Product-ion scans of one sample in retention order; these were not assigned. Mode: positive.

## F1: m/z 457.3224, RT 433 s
457.3276,100 165.0890,20 321.2742,14 455.3354,11 201.1641,4 253.1962,3 133.0968,3 95.0829,3 137.0913,2 156.9539,2

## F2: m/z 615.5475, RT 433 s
261.2561,100 109.0992,69 121.0996,48 135.1153,45 297.2786,38 123.1145,35 279.2701,30 149.1305,30 95.0837,27 247.2388,25

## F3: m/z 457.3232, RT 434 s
455.3359,100 457.3288,90 115.0360,35 165.0913,29 321.2748,14 253.1937,11 149.0955,11 382.2383,9 271.2048,9 175.1466,7

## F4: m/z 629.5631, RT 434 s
261.2579,100 121.0999,68 95.0842,66 135.1159,62 149.1313,49 109.0992,47 297.2775,47 123.1147,42 279.2661,34 262.2623,28

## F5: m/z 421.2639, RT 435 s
155.0100,100 419.2778,77 137.0585,50 98.9831,32 183.0414,23 295.1458,17 138.0614,15 339.2246,14 295.1914,12 95.0805,10

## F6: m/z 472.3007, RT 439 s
196.0598,100 178.0489,40 472.3039,15 160.0405,10 197.0633,9 372.2511,7 238.0722,5 153.0408,5 354.2457,5 316.3009,4

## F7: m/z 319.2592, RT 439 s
113.0591,100 95.0475,39 165.0904,32 145.1011,16 131.0833,14 91.0504,12 105.0666,11 95.0829,11 121.1013,11 93.0684,10

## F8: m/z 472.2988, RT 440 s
196.0600,100 178.0489,52 197.0636,11 372.2544,10 160.0400,9 238.0721,8 179.0519,7 153.0421,7 134.0595,7 220.0597,6

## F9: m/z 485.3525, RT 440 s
485.3585,100 321.2753,31 322.2802,6 165.0912,3 144.0789,3 323.2757,3 483.3508,3 208.0986,3 333.2114,2 188.0664,2

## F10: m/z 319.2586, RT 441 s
113.0582,100 95.0473,40 165.0899,12 105.0692,10 93.0682,10 91.0523,10 119.0848,9 107.0832,8 131.0847,8 139.0743,8

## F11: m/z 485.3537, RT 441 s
485.3594,100 321.2762,30 322.2794,7 188.0717,6 144.0782,6 145.0847,3 159.0888,3 187.0718,3 186.0630,2 319.2642,2

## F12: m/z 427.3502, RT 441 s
165.0906,100 205.1213,11 166.0937,10 137.0960,6 408.2838,4 151.0744,4

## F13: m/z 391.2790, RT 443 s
137.0580,100 177.0905,62 165.0904,28 191.1059,21 163.0754,15 178.0935,7 138.0623,7 109.0625,4 166.0934,4

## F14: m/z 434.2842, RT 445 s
136.0383,100 154.0491,38 141.1266,25 137.0418,11 416.2775,11 199.1091,9 108.0432,8 276.1584,8 109.0981,8 123.1164,7

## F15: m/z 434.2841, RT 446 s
136.0380,100 154.0486,42 141.1258,17 137.0413,9 416.2773,9 123.1153,8 108.0429,7 109.0990,6 253.2524,6 276.1581,5

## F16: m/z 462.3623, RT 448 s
165.0902,100 166.0932,11 426.3485,10 205.1225,7 164.0828,6

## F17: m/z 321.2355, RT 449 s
113.0574,100 145.1004,62 95.0467,42 105.0675,41 131.0842,39 121.0997,35 133.1009,34 147.1150,31 93.0685,31 173.1316,30

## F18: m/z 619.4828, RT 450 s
321.2394,100 322.2428,20 540.0070,5

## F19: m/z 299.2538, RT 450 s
95.0832,100 123.1147,95 109.0995,78 141.1265,78 107.0840,66 119.0839,52 81.0682,42 133.1003,38 105.0686,35 91.0527,31

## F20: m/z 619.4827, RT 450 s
321.2393,100 322.2427,20

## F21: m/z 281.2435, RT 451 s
95.0840,100 109.0991,92 105.0687,91 91.0529,74 123.1148,47 119.0826,45 93.0690,44 121.0991,43 81.0677,40 107.0825,39

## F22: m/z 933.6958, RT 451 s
635.4554,100 636.4594,36 355.2151,26 373.2256,14 637.4623,8 356.2178,5 337.2043,4

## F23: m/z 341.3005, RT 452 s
95.0838,100 121.1000,96 107.0844,82 93.0688,66 109.1002,64 91.0531,64 133.0992,63 105.0688,61 135.1143,60 119.0844,59

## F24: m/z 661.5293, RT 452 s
321.2394,100 322.2426,18 363.2869,16

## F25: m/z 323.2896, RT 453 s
95.0839,100 109.0997,71 121.1004,59 107.0834,55 135.1150,45 93.0684,44 91.0532,44 105.0683,42 133.0988,37 119.0847,35

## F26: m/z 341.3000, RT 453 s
121.0994,100 95.0841,90 107.0838,77 135.1152,69 93.0685,68 109.0995,62 105.0683,49 133.0993,47 91.0525,46 119.0844,42

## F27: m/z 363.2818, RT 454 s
363.2870,100 321.2103,37 322.2099,23 169.1255,17 95.0841,11 98.9743,10 178.1317,9 190.1277,9 160.1174,8 116.9819,8

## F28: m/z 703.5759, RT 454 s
363.2870,100 364.2902,22 360.2790,11 360.7804,6

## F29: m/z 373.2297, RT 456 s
373.2343,100 113.0559,18 95.0464,11 95.0838,9 291.2350,8 324.7300,7 121.0986,6 283.2638,5 153.1261,5 149.0569,4

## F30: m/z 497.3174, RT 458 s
155.0100,100 98.9827,32 173.0183,11 229.0458,10 321.2084,5 156.0132,4 463.3056,4 333.2090,4

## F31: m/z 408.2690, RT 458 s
152.0341,100 136.0384,69 390.2647,27 110.0589,22 180.0276,19 134.0261,14 264.1230,13 218.0829,12 372.2497,11 137.0437,10

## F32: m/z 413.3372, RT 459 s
177.0909,100 151.0733,41 191.1059,32 203.1061,30 178.0926,23 165.0885,18 355.2223,15 396.2892,15 205.1252,11 189.0900,10

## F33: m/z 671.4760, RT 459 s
373.2354,100 374.2396,23 321.2386,18 375.2464,5 125.0180,4

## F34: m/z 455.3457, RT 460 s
455.3524,100 189.1624,17 175.1483,12 201.1612,11 437.3464,11 159.1129,9 301.2145,8 121.1031,7 177.1614,7 235.1703,6

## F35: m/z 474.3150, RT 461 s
196.0600,100 178.0495,54 160.0383,13 197.0627,11 134.0586,8 153.0414,5 179.0519,5

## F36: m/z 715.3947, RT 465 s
715.4047,100 491.2582,24 465.2081,13 377.2659,12 492.2600,8 363.2878,4 247.1303,3 307.2251,3 359.2522,2 519.2964,2

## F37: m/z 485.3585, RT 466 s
485.3621,100 321.2741,39 250.0713,9 322.2825,6 483.3623,5 165.0854,4 483.3220,4 423.2884,3 164.0676,3 365.1862,3

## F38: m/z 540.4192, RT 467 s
340.3216,100 283.2635,45 123.1154,19 341.3247,19 540.4258,16 184.0738,8 366.3325,7 102.0858,6 342.3227,6 300.2891,6

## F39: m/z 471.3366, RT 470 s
196.0601,100 178.0488,51 321.2774,50 160.0377,17 191.1039,10 469.3326,9 213.0883,9 177.1646,9 149.0946,8 152.0381,7

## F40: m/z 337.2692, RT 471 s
95.0841,100 121.0986,89 107.0844,72 133.0999,57 93.0671,49 109.0976,42 105.0690,39 135.1145,39 203.0346,37 91.0520,37

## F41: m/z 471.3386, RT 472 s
471.3450,100 321.2790,12 196.0599,7 178.0498,6 104.0484,3 322.2824,2 173.0554,1 209.0766,1 371.0720,1 213.0870,1

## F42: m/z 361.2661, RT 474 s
98.9726,100 134.9941,35 190.1196,27 189.1216,26 116.9831,24 199.1290,18 335.2264,17 131.0881,17 177.1187,16 279.2643,14

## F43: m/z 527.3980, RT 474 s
189.1214,100 198.1275,97 358.2630,63 377.2383,37 358.7659,29 98.9739,17 378.2395,11 116.9841,10 335.2267,10 134.9965,7

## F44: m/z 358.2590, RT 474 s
98.9730,100 189.1215,53 116.9838,32 198.1288,24 134.9957,23 335.2253,23 95.0837,19 168.1143,18 109.1001,16 123.1153,10

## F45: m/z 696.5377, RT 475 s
358.2638,100 361.2715,91 358.7656,46 198.1274,35 189.1216,15 359.2665,13 362.2747,8 377.2369,8

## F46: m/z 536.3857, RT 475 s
189.1220,100 198.1275,94 321.2797,78 393.2094,77 377.2355,68 395.2108,54 98.9757,38 109.0984,31 241.0374,31 358.2673,31

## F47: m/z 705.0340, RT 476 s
358.2635,100 358.7655,48 198.1267,35 189.1215,20 395.2108,20 321.2792,19 393.2088,19 377.2378,16 367.2809,16 367.2536,15

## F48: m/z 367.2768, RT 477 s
149.0126,100 98.9747,98 95.0858,71 109.1001,67 131.0000,60 167.0208,52 203.0252,52 337.2054,45 145.1013,40 116.9864,36

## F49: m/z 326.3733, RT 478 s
326.3777,100 186.2208,41 187.2269,7 184.2022,4 235.0929,2 135.1135,2

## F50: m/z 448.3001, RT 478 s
196.0604,100 178.0498,73 191.1044,20 134.0587,14 160.0380,13 348.2529,12 238.0741,9 330.2379,9 197.0610,8 121.0998,7

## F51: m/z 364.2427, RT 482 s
136.0390,100 346.2358,21 161.1309,14 154.0497,13 110.0593,13 108.0408,13 91.0537,9 121.1004,9 133.1002,9 164.0374,8

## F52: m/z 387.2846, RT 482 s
191.1066,100 151.0734,32 205.1216,30 135.0795,28 177.0901,28 175.1105,17 192.1085,12 176.0819,12 173.0972,9 225.0400,6

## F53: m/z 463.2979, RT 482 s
165.0908,100 166.0965,11 403.2817,10 149.0954,7 137.0964,7 203.0188,5 205.1217,5 404.2838,4 205.0170,4

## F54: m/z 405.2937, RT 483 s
151.0748,100 191.1066,15 152.0783,11 123.0789,5

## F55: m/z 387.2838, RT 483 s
191.1067,100 151.0753,40 177.0883,22 205.1209,18 175.1104,16 192.1086,11 163.1120,9 176.0827,9 189.1265,7 329.2003,6

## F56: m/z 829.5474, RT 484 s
426.2747,100 427.2812,71 829.5567,24 428.2818,14 277.2141,9 184.0701,7 827.4897,5

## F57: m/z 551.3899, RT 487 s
337.2057,100 197.1200,25 338.2083,19 167.0214,19 319.1947,18 149.0112,17 131.0011,16 374.2603,15 263.2404,14 355.2208,11

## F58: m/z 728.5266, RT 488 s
377.2663,100 374.2592,84 374.7610,41 337.2056,21 375.2583,16 197.1193,16 378.2719,9 243.1445,8 206.1254,7 337.2744,6

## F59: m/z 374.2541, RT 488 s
337.2056,100 319.1952,20 149.0134,16 131.0001,16 167.0231,15 338.2084,15 355.2186,11 95.0844,7 339.2137,6 109.1004,6

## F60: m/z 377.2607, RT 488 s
337.2045,100 338.2099,41 149.0135,27 167.0215,24 131.0013,19 319.1981,17 341.2039,15 355.2160,14 95.0828,13 136.0398,11

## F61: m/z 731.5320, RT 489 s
377.2672,100 378.2706,23 374.2589,16 374.7609,8 375.2559,7 337.2058,6 197.1197,5

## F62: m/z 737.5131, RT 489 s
263.2374,100 335.1660,71 411.2046,41 245.2259,37 409.2002,32 337.2748,27 313.0947,19 264.2389,19 257.0323,18 412.2058,18

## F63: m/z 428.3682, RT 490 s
428.3726,100 85.0272,76 311.2939,58 151.0739,30 369.3003,27 144.1012,27 177.0923,21 337.2030,16 205.1221,14 165.0925,12

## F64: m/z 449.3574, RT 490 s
151.0754,100 165.0908,62 191.1069,60 205.1224,47 177.0911,34 192.1067,16 152.0773,13 166.0951,12 203.1093,8 123.1155,8

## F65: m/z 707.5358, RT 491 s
375.2513,100 377.2670,34 353.2670,24 376.2529,20 378.2729,7 354.2691,5

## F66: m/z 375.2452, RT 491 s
337.2051,100 319.1973,54 136.0362,49 149.0092,35 134.9980,34 320.1892,27 93.0689,26 95.0482,26 178.9760,24 98.9754,24

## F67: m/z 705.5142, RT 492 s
375.2517,100 377.2657,26 376.2566,23 353.2657,20 354.2696,6 348.2857,4

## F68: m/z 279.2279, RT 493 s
95.0842,100 109.1005,78 81.0685,38 93.0682,30 123.1153,25 121.0998,22 91.0539,21 107.0828,18 131.0847,15 133.1019,14

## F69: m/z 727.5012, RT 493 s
375.2515,100 376.2544,18 377.2656,14

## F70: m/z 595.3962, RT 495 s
317.1788,100 335.1888,60 336.1916,17 159.1015,13 315.2202,13 318.1863,11 339.2890,10 165.0922,10 98.9766,8 152.0328,7

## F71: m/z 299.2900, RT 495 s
95.0847,100 109.1010,48 81.0696,17 93.0671,10 123.1148,9 96.0855,6 137.1309,5

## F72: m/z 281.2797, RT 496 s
95.0846,100 109.1017,50 81.0680,30 96.0887,18 123.1148,9 110.1044,7 91.0498,7 201.1659,6 219.0540,6 107.0849,5

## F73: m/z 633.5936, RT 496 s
109.1006,100 95.0841,70 123.1164,60 281.2845,58 263.2738,57 111.1154,39 299.2953,33 137.1317,31 97.1001,30 151.1483,15

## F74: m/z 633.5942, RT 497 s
109.1000,100 95.0840,92 123.1155,67 281.2845,65 263.2731,58 299.2961,42 111.1155,39 137.1317,33 97.1004,31 151.1478,24

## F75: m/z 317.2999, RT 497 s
95.0840,100 109.1002,75 81.0675,15 93.0687,12 123.1157,12 97.1010,6 96.0884,6

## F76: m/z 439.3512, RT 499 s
203.1791,100 189.1612,75 191.1808,37 109.1001,34 205.1952,30 201.1654,24 119.0830,23 121.0997,23 175.1487,23 149.1314,21

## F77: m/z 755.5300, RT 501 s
375.2515,100 403.2827,66 374.3032,44 376.2554,23 401.2682,16 375.3081,14 404.2838,12 399.2500,11 400.2561,8 402.2708,7

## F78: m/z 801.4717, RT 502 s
801.4785,100 491.2682,18 419.2773,8 551.2826,8 333.1992,6 374.3082,5 492.2660,4 419.2357,4 703.4123,3 552.2850,3

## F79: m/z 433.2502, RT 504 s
151.0742,100 373.2335,77 374.2414,26 165.0878,21 123.0799,16 109.0977,15 152.0791,13 291.2322,13 95.0843,12 175.1197,11

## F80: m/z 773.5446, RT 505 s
403.2834,100 393.2624,79 401.2666,29 404.2871,21 394.2642,17 402.2676,4

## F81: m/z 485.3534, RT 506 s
321.2784,100 356.3294,69 301.0569,45 95.0859,35 124.0417,34 165.0822,33 228.1943,33 114.0872,30 183.0601,28 207.0985,27

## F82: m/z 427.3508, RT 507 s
165.0900,100 203.1067,97 189.0925,30 217.1234,21 410.2989,13 166.0960,13 191.1066,12 204.1108,12 177.0912,10 137.0941,9

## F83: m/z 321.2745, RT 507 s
113.0590,100 95.0469,19 131.0859,14 105.0684,11 91.0535,11 181.1221,10 95.0834,9 239.2016,9 133.1001,8 145.1039,7

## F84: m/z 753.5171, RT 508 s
401.2678,100 375.2514,92 376.2549,22 402.2703,19 403.2805,13

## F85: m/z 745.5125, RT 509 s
375.2514,100 393.2616,88 376.2541,26 394.2647,21

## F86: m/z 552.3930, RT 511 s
184.0737,100 104.1060,10 165.0902,6 125.0004,5 185.0755,4

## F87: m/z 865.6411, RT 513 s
485.3621,100 403.2836,32 486.3652,27 484.3541,22 483.3434,12 404.2882,11 487.3691,5 227.1068,5 321.2772,5

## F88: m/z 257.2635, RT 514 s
116.1034,100 202.8676,52 228.8984,45 144.1368,42 131.0876,37 95.0863,36 233.8981,36 129.0729,35 226.8918,33 142.9902,33

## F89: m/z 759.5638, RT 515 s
403.2828,100 379.2838,86 405.2968,44 184.0726,35 375.2534,31 401.2706,30 404.2875,25 380.2912,15 402.2693,10 376.2530,8

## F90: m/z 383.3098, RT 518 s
121.1003,100 95.0844,91 135.1160,85 107.0845,84 109.1001,68 93.0686,57 105.0695,57 133.0990,52 147.1163,44 91.0532,42

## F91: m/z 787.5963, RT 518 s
405.2989,100 406.3020,29 401.2667,14 402.2701,12 403.2808,8 184.0726,5 407.3045,5

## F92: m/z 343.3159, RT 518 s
95.0838,100 109.1002,78 135.1158,64 121.1011,46 93.0688,46 107.0854,38 91.0539,23 149.1318,17 289.2889,16 81.0666,12

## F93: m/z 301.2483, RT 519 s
95.0475,100 105.0681,43 131.0838,38 117.0682,34 107.0479,30 91.0534,30 119.0846,26 129.0705,22 145.0998,21 121.0961,20

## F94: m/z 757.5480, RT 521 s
401.2670,100 402.2702,22 379.2823,20 398.2582,11 398.7618,6 380.2846,6 375.2216,4

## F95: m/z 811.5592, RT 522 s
433.2933,100 434.2969,27 401.2669,23 402.2709,6

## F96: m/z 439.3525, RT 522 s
203.1796,100 191.1788,47 189.1630,45 135.1169,17 133.0997,15 147.1155,15 201.1631,14 119.0844,14 204.1822,14 205.1970,13

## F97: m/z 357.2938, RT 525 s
95.0848,100 109.0988,71 121.1005,32 93.0699,23 107.0827,21 135.1149,21 79.0535,10 97.0613,9 123.1154,8 149.1338,8

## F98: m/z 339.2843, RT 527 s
95.0833,100 121.0999,69 109.0998,67 93.0689,57 107.0838,53 123.1147,45 135.1172,43 81.0681,33 91.0497,22 163.1451,17

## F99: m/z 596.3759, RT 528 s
301.2534,100 333.1740,71 113.0581,45 373.1831,43 435.2050,33 334.1765,33 335.1685,28 187.0255,26 302.2560,24 235.0654,22

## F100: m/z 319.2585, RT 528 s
113.0584,100 95.0480,47 105.0696,14 91.0529,12 131.0847,12 145.1013,11 107.0847,11 119.0837,10 93.0685,9 114.0625,9

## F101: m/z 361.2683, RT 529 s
95.0480,100 131.0842,19 107.0472,18 91.0522,17 95.0849,16 93.0677,13 105.0687,13 145.0989,13 121.1005,13 119.0842,12

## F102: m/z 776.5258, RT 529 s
401.2667,100 398.2588,18 402.2701,10 398.7610,9 218.1251,8 209.1198,6

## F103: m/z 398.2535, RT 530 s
113.0576,100 375.2226,80 333.2129,49 357.2113,39 98.9744,30 95.0458,25 125.0192,25 177.0073,23 376.2263,23 134.9950,17

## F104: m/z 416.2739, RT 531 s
136.0387,100 152.0339,80 204.0651,28 218.0809,28 154.0496,27 232.0981,20 109.0991,19 108.0443,19 246.1137,17 250.1084,16

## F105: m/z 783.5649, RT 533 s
401.2667,100 402.2703,54 405.2979,20 403.2732,9 406.3036,4

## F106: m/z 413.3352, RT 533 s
136.0376,100 152.0331,68 232.0996,37 151.0747,25 218.0799,23 191.1084,20 109.0993,18 246.1120,17 154.0485,16 119.0840,14

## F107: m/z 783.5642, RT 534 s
401.2666,100 405.2980,59 402.2704,33 406.3019,6

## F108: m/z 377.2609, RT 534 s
113.0581,100 95.0488,58 136.0392,29 105.0693,28 133.1014,23 159.1155,18 121.1007,17 171.1166,16 95.0865,15 145.1019,15

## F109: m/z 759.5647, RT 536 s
377.2670,100 405.2984,80 378.2706,25 406.3014,20 402.2706,9 401.2667,8 379.2744,4

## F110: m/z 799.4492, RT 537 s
491.2638,100 549.2731,38 401.2631,30 492.2646,27 184.0762,16 335.2542,15 331.1803,14 441.2363,12 339.2219,12 365.1210,11

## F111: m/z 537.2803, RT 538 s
537.2872,100 509.2939,60 510.2937,26 437.2746,17 522.2665,12 436.2594,6 438.2723,6 508.2448,6 104.1070,5 422.2444,5

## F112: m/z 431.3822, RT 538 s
149.0952,100 189.1275,40 150.0994,11 203.1432,8 175.1097,7 190.1318,6 174.1057,5 339.2211,5

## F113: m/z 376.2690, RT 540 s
339.2213,100 223.0500,36 167.0228,35 131.0003,31 321.2085,27 112.0279,24 149.0082,19 135.1172,17 340.2238,16 93.0701,15

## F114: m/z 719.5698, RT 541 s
363.2871,100 377.2698,44 379.2792,30 364.2831,20 380.2823,19 378.2715,13 405.2964,11 337.1681,9 137.0571,8 335.2541,7

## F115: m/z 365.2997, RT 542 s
95.0843,100 121.1000,88 107.0843,63 93.0688,63 109.0997,61 135.1158,56 91.0528,49 105.0686,45 119.0836,37 147.1163,37

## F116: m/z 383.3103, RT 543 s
95.0838,100 121.0996,92 107.0842,77 135.1157,68 93.0685,57 109.0996,54 133.1005,52 105.0684,48 91.0530,40 147.1158,35

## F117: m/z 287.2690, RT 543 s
121.0997,100 91.0529,98 147.1149,91 119.0849,84 107.0843,82 93.0678,78 105.0683,77 133.1006,52 95.0834,45 135.1153,43

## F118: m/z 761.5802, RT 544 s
405.2982,100 379.2822,48 406.3015,27 377.2672,20 380.2862,10 378.2700,5

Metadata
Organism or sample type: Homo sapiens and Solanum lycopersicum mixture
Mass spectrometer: maXis
Sample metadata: extract: 70/30 methanol/water, SPE Oasis HLB; material: mixture of human serum (NIST SRM 1950), human fecal extracts and tomato seedling extract; serum percent: 0
Project: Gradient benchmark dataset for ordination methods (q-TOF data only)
